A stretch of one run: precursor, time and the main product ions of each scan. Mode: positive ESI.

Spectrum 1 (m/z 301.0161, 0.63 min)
186.0892 (100), 221.0585 (56), 185.0811 (46), 108.0681 (25), 223.0552 (19), 204.0314 (19), 222.0601 (13), 107.0602 (11), 219.0430 (11), 170.0694 (10), 169.0642 (10), 187.0936 (9), 206.0295 (6), 129.0994 (5), 220.0497 (4), 184.0728 (4), 204.0670 (4), 205.0321 (3), 145.0668 (3), 168.0558 (3), 224.0613 (3), 194.0401 (3), 159.0773 (3), 113.1102 (3), 207.0380 (3), 106.0500 (2), 120.0833 (2), 160.0827 (2), 133.0562 (2), 216.9791 (2), 143.0627 (2), 102.0926 (2), 110.0071 (2), 123.1234 (2), 158.8565 (2), 45.9551 (2)

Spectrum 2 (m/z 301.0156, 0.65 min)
186.0895 (100), 221.0587 (49), 185.0823 (45), 108.0678 (29), 204.0331 (23), 223.0553 (17), 107.0601 (14), 187.0920 (11), 219.0443 (10), 170.0704 (6), 129.1044 (5), 169.0613 (5), 159.0810 (5), 222.0651 (4), 205.0355 (4), 157.1338 (3), 146.0693 (3), 206.0304 (3), 144.0526 (3), 158.0764 (3), 145.0620 (3), 184.0715 (2), 160.0919 (2), 168.0528 (2), 231.1050 (2), 141.0411 (2), 199.1864 (2), 220.0441 (2), 245.1273 (2), 163.1162 (2), 161.0846 (2), 207.0246 (2), 180.0468 (2), 192.1161 (2), 84.8748 (2), 111.1170 (2)

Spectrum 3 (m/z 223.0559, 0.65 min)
185.0810 (100), 108.0674 (85), 186.0891 (77), 120.0795 (36), 107.0602 (27), 109.0684 (26), 187.0893 (19), 170.0695 (17), 159.0865 (16), 223.0582 (16), 141.9356 (12), 96.9392 (11), 159.0792 (11), 199.0125 (11), 129.1010 (10), 180.0513 (10), 118.0702 (10), 121.0821 (10), 103.0555 (10), 107.0871 (10), 101.1088 (10), 141.0489 (10), 118.9227 (9), 163.0432 (9), 190.9909 (9), 156.1076 (9), 205.9306 (9), 97.9714 (9), 132.0484 (9), 142.9843 (9), 98.9517 (9), 133.0621 (9), 97.9419 (8), 178.0776 (8), 188.0983 (8), 194.0496 (8)

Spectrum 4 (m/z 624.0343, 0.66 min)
622.0294 (100), 540.0067 (15), 477.9887 (5), 558.0166 (4), 393.9696 (3), 475.9932 (3), 455.9902 (3), 624.0320 (2), 413.9753 (2), 415.9689 (2), 331.9536 (2), 541.0074 (2), 351.9595 (2), 457.9846 (1), 289.9457 (1)

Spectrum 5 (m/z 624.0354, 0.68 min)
622.0294 (100), 540.0067 (13), 477.9900 (6), 475.9908 (5), 558.0168 (4), 393.9710 (4), 455.9865 (3), 413.9769 (3), 624.0395 (3), 415.9697 (3), 331.9529 (2), 541.0042 (2), 289.9438 (2), 351.9603 (1), 478.9887 (1), 287.9478 (1), 290.9288 (1), 457.9786 (1), 373.9657 (1), 353.9588 (1)

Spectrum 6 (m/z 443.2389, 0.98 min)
188.0698 (100), 205.0966 (19), 146.0610 (10), 189.0743 (10), 239.1500 (9), 186.9630 (9), 144.0785 (8), 112.0491 (8), 159.0960 (8), 316.0984 (8), 136.0744 (6), 170.0526 (6), 436.2670 (6), 126.9484 (6), 173.0444 (6), 303.1507 (6), 113.9721 (6), 324.2360 (6), 96.0467 (6), 187.1043 (6), 177.1184 (6), 208.8904 (6), 231.0171 (6), 118.0582 (6), 256.0896 (6), 323.1238 (5), 228.1739 (5), 206.0987 (5), 224.0967 (5), 354.9052 (5), 400.4841 (5), 152.9520 (5), 389.8118 (5), 133.1088 (5), 169.0983 (5), 188.2017 (5)

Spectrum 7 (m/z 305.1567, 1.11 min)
305.1554 (100), 170.0307 (16), 116.0165 (15), 142.0311 (12), 244.1352 (10), 129.1053 (10), 127.0858 (9), 146.0547 (9), 136.0568 (9), 166.0869 (9), 287.1396 (9), 301.7541 (9), 133.0950 (8), 197.8866 (8), 242.1948 (8), 286.2712 (8), 108.0931 (8), 233.0426 (8), 187.1560 (8), 143.8601 (8), 179.0382 (8), 111.0644 (8), 158.0881 (8), 201.1701 (8), 110.0174 (7), 159.1195 (7), 185.1247 (7), 194.0549 (7), 110.0737 (7), 144.0136 (7), 132.0811 (7), 154.9394 (7), 200.2002 (7), 130.0529 (7), 186.0888 (7), 238.8684 (7)

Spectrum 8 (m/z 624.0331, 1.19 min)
622.0291 (100), 540.0052 (14), 477.9897 (6), 558.0154 (5), 475.9948 (4), 455.9869 (4), 393.9693 (3), 331.9536 (2), 413.9746 (2), 624.0336 (2), 541.0072 (2), 415.9703 (2), 351.9584 (1), 457.9817 (1), 269.9374 (1), 353.9531 (1)

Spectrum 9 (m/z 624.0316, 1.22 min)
622.0281 (100), 540.0049 (13), 477.9892 (5), 558.0157 (5), 475.9909 (3), 455.9877 (3), 393.9703 (3), 413.9773 (3), 624.0336 (3), 415.9720 (2), 331.9535 (2), 541.0085 (2), 351.9617 (1), 289.9433 (1), 353.9525 (1), 287.9442 (1), 125.9906 (1)

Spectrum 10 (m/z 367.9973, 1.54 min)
233.0686 (100), 277.0934 (65), 321.1208 (47), 189.0415 (39), 207.0533 (34), 278.0951 (27), 110.0653 (24), 254.0830 (24), 100.9895 (22), 145.0166 (22), 163.0271 (19), 193.0387 (18), 251.0770 (18), 119.0938 (17), 138.9906 (16), 157.0226 (16), 225.0826 (15), 322.1268 (15), 300.1539 (14), 239.9879 (14), 157.0974 (13), 168.9788 (13), 252.0713 (13), 124.9873 (12), 339.2563 (12), 136.0790 (12), 175.1135 (12), 235.0436 (12), 175.0320 (12), 255.1043 (12), 260.1099 (11), 322.1126 (11), 159.0303 (11), 141.9543 (11), 216.8890 (11), 226.1186 (11)

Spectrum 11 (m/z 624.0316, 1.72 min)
622.0286 (100), 540.0046 (12), 477.9900 (5), 558.0159 (4), 455.9864 (3), 393.9712 (3), 475.9945 (3), 624.0345 (3), 415.9730 (2), 413.9755 (2), 541.0061 (2), 331.9518 (2), 351.9593 (1), 269.9374 (1), 457.9825 (1), 289.9427 (1)

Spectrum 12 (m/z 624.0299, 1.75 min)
622.0286 (100), 540.0052 (13), 477.9876 (5), 558.0153 (4), 393.9693 (4), 475.9927 (3), 455.9862 (3), 624.0314 (3), 415.9699 (2), 331.9531 (2), 413.9730 (2), 541.0076 (2), 289.9409 (1), 269.9388 (1), 351.9603 (1), 290.9256 (1)

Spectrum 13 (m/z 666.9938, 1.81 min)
622.0262 (100), 623.0416 (24), 622.2328 (13), 149.0244 (10), 240.0402 (10), 540.0120 (10), 475.9758 (10), 539.3494 (10), 606.0756 (10), 447.1577 (10), 152.0559 (9), 331.2059 (9), 330.9889 (9), 481.7872 (8), 496.6914 (8), 211.1429 (8), 552.1797 (8), 298.8741 (7), 229.1024 (7), 608.0591 (7), 178.0693 (7), 256.0671 (7), 288.9138 (7), 426.8273 (7), 477.9854 (7), 532.8325 (7), 348.9312 (7), 399.9350 (7), 488.1914 (7), 578.2355 (7), 625.7980 (7), 664.2931 (7), 245.1455 (7), 541.0226 (7), 622.3766 (7), 623.2943 (7)

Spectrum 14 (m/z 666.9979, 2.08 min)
622.0273 (100), 623.0248 (26), 456.0048 (13), 136.0668 (9), 241.1040 (7), 416.0790 (7), 152.0535 (7), 393.9842 (6), 450.8137 (6), 287.9889 (6), 457.9788 (6), 558.0109 (6), 132.0719 (6), 241.2336 (6), 331.9568 (6), 167.9932 (6), 359.2337 (6), 528.3638 (6), 622.3173 (6), 209.1317 (6), 313.2120 (6), 540.0145 (6), 112.0491 (6), 432.6664 (6), 523.0634 (6), 597.1585 (5), 418.8733 (5), 200.1073 (5), 540.0931 (5), 428.3483 (5), 573.4610 (5), 285.9920 (5), 307.0352 (5), 456.1302 (5), 508.1375 (5), 630.3464 (5)

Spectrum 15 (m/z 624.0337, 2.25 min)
622.0292 (100), 540.0048 (14), 477.9886 (6), 558.0162 (6), 393.9704 (3), 475.9910 (3), 455.9875 (3), 624.0331 (3), 415.9729 (3), 413.9756 (3), 541.0081 (2), 331.9530 (2), 269.9362 (1), 351.9581 (1), 353.9557 (1), 289.9447 (1)

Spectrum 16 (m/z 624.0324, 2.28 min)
622.0286 (100), 540.0054 (13), 477.9896 (6), 558.0157 (5), 393.9696 (4), 475.9923 (4), 455.9870 (3), 331.9532 (3), 415.9712 (3), 624.0328 (2), 413.9771 (2), 541.0087 (2), 269.9374 (1), 289.9415 (1), 351.9586 (1), 457.9825 (1), 290.9292 (1), 329.9550 (1)

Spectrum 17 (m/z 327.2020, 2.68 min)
133.0858 (100), 177.1122 (37), 229.1581 (23), 181.1650 (17), 231.1621 (15), 161.0812 (14), 254.1591 (14), 195.1156 (13), 110.0654 (13), 234.1394 (12), 113.0339 (12), 121.0807 (12), 177.1687 (12), 226.8606 (12), 239.1481 (12), 261.9806 (12), 106.0711 (11), 120.0779 (11), 313.2035 (11), 314.1505 (11), 155.0809 (11), 233.0973 (11), 129.1006 (10), 234.8608 (10), 134.0886 (10), 146.0955 (10), 183.1556 (10), 227.0552 (10), 303.2787 (10), 217.1203 (10), 219.0019 (10), 217.1584 (10), 178.1357 (9), 240.0249 (9), 285.8980 (9), 135.1646 (9)

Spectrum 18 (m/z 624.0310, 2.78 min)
622.0278 (100), 540.0059 (14), 477.9881 (5), 558.0139 (5), 393.9687 (4), 475.9940 (4), 455.9866 (3), 624.0361 (3), 415.9717 (3), 413.9746 (2), 331.9548 (2), 541.0045 (2), 457.9848 (2), 289.9448 (1), 351.9614 (1)

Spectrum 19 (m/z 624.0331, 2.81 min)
622.0282 (100), 540.0052 (15), 477.9888 (6), 558.0155 (5), 393.9690 (4), 475.9930 (3), 455.9887 (3), 624.0333 (3), 413.9755 (2), 415.9709 (2), 541.0052 (2), 331.9538 (2), 351.9594 (1), 353.9567 (1), 291.9370 (1), 289.9439 (1), 269.9373 (1), 478.9832 (1)

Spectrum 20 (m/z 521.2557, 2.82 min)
110.0698 (100), 324.1300 (43), 133.0619 (33), 167.0925 (27), 469.7558 (26), 130.0499 (26), 136.0847 (25), 129.1020 (25), 159.0763 (25), 261.0876 (25), 266.1604 (24), 199.0664 (23), 227.0668 (23), 399.0332 (23), 451.5525 (20), 492.7514 (20), 512.7675 (20), 212.0885 (19), 181.0552 (19), 327.1523 (19), 227.1180 (19), 307.8024 (19), 52.9226 (18), 492.2490 (18), 181.1595 (18), 217.0883 (18), 243.1608 (18), 315.1765 (18), 482.2105 (18), 160.0777 (18), 410.7118 (18), 431.1997 (18), 304.1966 (17), 515.2461 (17), 220.0709 (17), 284.6858 (17)

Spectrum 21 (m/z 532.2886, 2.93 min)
532.2898 (100), 175.1194 (42), 158.0926 (25), 229.1289 (24), 287.1445 (21), 174.0530 (19), 246.1545 (12), 212.0913 (11), 157.1056 (10), 197.1224 (10), 155.0801 (10), 187.1045 (10), 230.1330 (10), 316.1213 (9), 318.6619 (9), 342.2063 (8), 432.6661 (8), 452.1058 (8), 169.0941 (8), 173.0965 (8), 185.1283 (8), 394.1956 (8), 201.1057 (8), 184.1063 (7), 194.1129 (7), 154.0453 (7), 217.1309 (7), 346.2111 (7), 112.0841 (7), 514.3040 (7), 297.1514 (7), 332.6870 (7), 514.3574 (7), 175.0793 (7), 522.8630 (7), 112.0975 (7)

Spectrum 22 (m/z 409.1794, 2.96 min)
409.1826 (100), 110.0707 (22), 219.0812 (20), 365.1435 (18), 327.1990 (15), 321.1095 (15), 227.1749 (14), 169.1313 (14), 201.1303 (13), 155.0824 (13), 189.0378 (13), 183.1528 (12), 390.2237 (12), 277.0902 (12), 365.1939 (11), 211.1472 (11), 359.2552 (11), 120.0813 (11), 244.2034 (11), 325.1419 (11), 97.0310 (10), 137.0592 (10), 364.7762 (10), 208.1439 (10), 304.1376 (10), 113.9614 (10), 151.0916 (10), 220.0826 (10), 245.1641 (10), 321.3430 (10), 233.2884 (10), 340.1024 (10), 181.0578 (10), 260.1194 (10), 169.1519 (9), 236.9918 (9)

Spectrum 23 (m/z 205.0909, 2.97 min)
145.0158 (100), 163.0274 (76), 161.0643 (72), 100.9899 (57), 189.0425 (38), 139.0489 (37), 126.0459 (32), 181.0346 (27), 190.0432 (25), 183.0777 (24), 142.9931 (18), 98.9741 (18), 161.0074 (17), 152.0617 (17), 96.0233 (16), 157.0301 (14), 143.0292 (13), 111.0309 (13), 184.8543 (12), 95.0209 (12), 104.0743 (12), 163.9421 (12), 205.0891 (12), 141.9563 (12), 191.0495 (12), 113.0374 (11), 115.9533 (11), 116.9000 (11), 135.0475 (11), 171.0263 (11), 122.9908 (11), 148.0505 (11), 195.0613 (11), 124.9873 (11), 155.0734 (11), 203.0565 (11)

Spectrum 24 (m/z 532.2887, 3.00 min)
532.2890 (100), 175.1189 (63), 287.1395 (37), 229.1281 (27), 158.0961 (20), 102.0523 (17), 185.1290 (16), 343.2125 (16), 129.0977 (13), 129.1144 (13), 146.0617 (13), 115.0889 (12), 204.1338 (12), 104.0537 (12), 201.1238 (10), 358.1868 (10), 246.1575 (9), 310.1470 (9), 269.1383 (9), 362.7104 (9), 112.0896 (9), 289.1540 (9), 288.2117 (9), 342.2172 (9), 529.2320 (9), 157.1327 (9), 451.2191 (9), 158.1206 (8), 468.8087 (8), 478.7505 (8), 185.0889 (8), 240.1481 (8), 242.1453 (8), 372.1826 (8), 512.3160 (8), 236.0626 (8)

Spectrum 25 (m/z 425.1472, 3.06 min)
425.1409 (100), 381.1236 (81), 337.0898 (60), 249.0431 (42), 263.0612 (36), 160.9914 (33), 293.0682 (33), 209.0686 (29), 336.0902 (29), 110.0680 (28), 166.0919 (28), 152.0536 (26), 211.1526 (26), 292.0596 (25), 111.0714 (23), 205.0140 (22), 101.0727 (21), 178.0562 (21), 336.1443 (20), 129.1015 (19), 262.0501 (19), 323.2204 (19), 120.0800 (18), 412.7693 (18), 105.0337 (17), 179.1427 (17), 229.0154 (17), 302.1790 (17), 314.6582 (17), 326.6638 (17), 338.1444 (17), 194.0876 (16), 98.0205 (16), 116.0697 (16), 209.1000 (16), 291.0568 (16)

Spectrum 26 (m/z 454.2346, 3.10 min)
409.1740 (100), 129.1015 (90), 233.0711 (76), 110.0698 (75), 277.0977 (60), 251.0831 (46), 207.0566 (36), 365.1397 (33), 410.2012 (27), 155.0845 (26), 189.0414 (25), 303.1070 (23), 230.1509 (22), 201.1179 (22), 380.1959 (21), 136.0771 (21), 195.0827 (20), 206.1273 (20), 258.1423 (20), 342.1376 (20), 175.0905 (20), 331.1897 (19), 211.1460 (19), 239.1148 (19), 341.1924 (18), 359.1707 (18), 255.1141 (18), 113.0720 (17), 321.1216 (17), 330.6747 (17), 345.1693 (17), 158.1039 (17), 229.1268 (17), 155.1181 (16), 404.7199 (16), 159.1030 (16)

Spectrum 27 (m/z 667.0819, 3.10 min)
622.0287 (100), 129.1015 (66), 201.1225 (59), 173.1294 (57), 130.1034 (29), 199.1087 (25), 628.2689 (24), 240.1360 (23), 110.0714 (23), 263.1066 (23), 187.1017 (23), 175.1189 (22), 623.0349 (21), 645.3065 (21), 186.1215 (20), 454.2010 (20), 390.1548 (18), 242.1907 (18), 575.2336 (18), 146.0668 (17), 226.0860 (17), 345.1361 (17), 449.1991 (17), 523.8506 (17), 552.2037 (17), 86.1025 (16), 657.3496 (16), 396.1482 (16), 204.0833 (16), 615.3654 (16), 415.2741 (16), 418.4913 (16), 552.8345 (16), 169.1430 (16), 203.1360 (16), 239.1113 (16)

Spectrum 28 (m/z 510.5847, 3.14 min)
110.0698 (100), 136.0748 (67), 175.1176 (54), 201.0868 (33), 337.2008 (30), 488.2816 (28), 417.2446 (28), 209.1069 (27), 176.1192 (25), 248.1158 (22), 129.1050 (22), 181.1113 (21), 183.1106 (19), 274.1272 (18), 448.2305 (18), 155.0781 (18), 120.0793 (17), 157.1054 (17), 208.1040 (17), 493.2545 (17), 201.1219 (17), 365.2008 (17), 157.1273 (17), 436.2258 (16), 171.1096 (16), 183.0713 (16), 148.0759 (16), 287.1366 (16), 183.1503 (16), 424.1789 (15), 304.1521 (15), 267.1308 (15), 196.1066 (15), 211.0940 (15), 153.0995 (15), 223.1053 (14)

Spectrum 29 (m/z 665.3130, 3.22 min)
622.0229 (100), 173.1228 (39), 201.1211 (36), 230.1237 (34), 244.1314 (33), 272.1248 (33), 461.2177 (31), 626.2512 (31), 136.0750 (31), 129.1009 (30), 102.0525 (29), 243.1344 (28), 173.0547 (27), 469.2533 (25), 231.1229 (24), 636.6155 (24), 380.1747 (23), 616.5542 (23), 510.2594 (23), 487.7089 (22), 371.1952 (22), 312.1024 (21), 231.1562 (21), 170.0426 (20), 159.0794 (20), 474.9273 (20), 211.1564 (20), 233.1399 (20), 244.1570 (20), 479.1037 (20), 495.2310 (20), 306.1230 (19), 619.2999 (19), 101.0687 (19), 178.0642 (19), 284.1420 (19)

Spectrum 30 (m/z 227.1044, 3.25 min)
145.0160 (100), 163.0255 (71), 183.0763 (61), 207.0538 (53), 189.0418 (47), 100.9887 (45), 139.0505 (43), 126.0429 (27), 205.0910 (26), 130.0444 (25), 161.0639 (25), 227.1076 (23), 208.0560 (20), 124.9931 (18), 215.0619 (17), 113.0344 (16), 161.9138 (14), 139.9790 (13), 140.0543 (12), 160.0511 (12), 98.9739 (12), 148.0555 (12), 104.0281 (12), 117.0442 (11), 163.9391 (11), 177.0439 (11), 103.0326 (11), 147.0414 (11), 164.0370 (11), 175.0690 (11), 225.0667 (11), 145.0576 (11), 135.0445 (10), 146.9908 (10), 174.0739 (10), 181.0951 (10)

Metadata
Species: Homo sapiens
Acquired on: maXis
Study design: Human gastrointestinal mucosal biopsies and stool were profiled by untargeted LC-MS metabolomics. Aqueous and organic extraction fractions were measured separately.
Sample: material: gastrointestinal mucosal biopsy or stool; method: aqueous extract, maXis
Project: Human dataset
Repository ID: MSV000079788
